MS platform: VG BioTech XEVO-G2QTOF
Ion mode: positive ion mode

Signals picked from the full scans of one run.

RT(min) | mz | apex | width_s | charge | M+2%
10.94 | 289.179 | 2.7e2 | 11 | - | -
10.94 | 371.251 | 2.6e2 | 6 | - | -
10.94 | 299.202 | 2.5e2 | 10 | - | -
10.94 | 399.247 | 2.0e2 | 11 | - | -
10.94 | 241.217 | 2.0e2 | 10 | - | -
10.94 | 391.290 | 1.5e2 | 4 | - | -
10.95 | 167.109 | 1.9e2 | 4 | - | -
10.95 | 114.091 | 1.4e2 | 10 | - | -
10.95 | 153.089 | 1.3e2 | 7 | - | -
10.95 | 271.208 | 1.1e2 | 8 | - | -
10.96 | 547.352 | 3.6e2 | 8 | - | -
10.96 | 297.246 | 3.6e2 | 13 | - | -
10.96 | 382.248 | 3.1e2 | 7 | - | -
10.96 | 109.101 | 3.0e2 | 9 | - | -
10.96 | 316.206 | 2.7e2 | 3 | - | -
10.96 | 89.507 | 2.1e2 | 5 | - | -
10.96 | 123.118 | 1.8e2 | 5 | - | -
10.96 | 237.221 | 1.6e2 | 7 | - | -
10.96 | 548.369 | 1.6e2 | 2 | - | -
10.96 | 127.111 | 1.4e2 | 8 | - | -
10.96 | 291.193 | 1.3e2 | 11 | - | -
10.96 | 353.219 | 1.2e2 | 4 | - | -
10.97 | 225.165 | 3.8e2 | 3 | - | -
10.97 | 377.336 | 3.2e2 | 6 | - | -
10.97 | 421.346 | 2.6e2 | 6 | - | -
10.97 | 421.366 | 2.2e2 | 5 | - | -
10.97 | 163.111 | 2.0e2 | 8 | - | -
10.97 | 435.290 | 2.0e2 | 4 | - | -
10.97 | 235.143 | 1.7e2 | 7 | - | -
10.97 | 354.409 | 1.4e2 | 4 | - | -
10.97 | 353.206 | 1.2e2 | 4 | - | -
10.97 | 307.194 | 1.2e2 | 7 | - | -
10.97 | 251.195 | 1.2e2 | 7 | - | -
10.97 | 282.289 | 1.1e2 | 10 | - | -
10.97 | 225.223 | 1.1e2 | 7 | - | -
10.97 | 451.284 | 1.7e2 | 8 | - | -
10.97 | 237.144 | 1.1e2 | 6 | - | -
10.97 | 95.084 | 1.1e2 | 6 | - | -
10.98 | 415.280 | 3.6e2 | 13 | - | -
10.98 | 146.983 | 3.2e2 | 6 | - | -
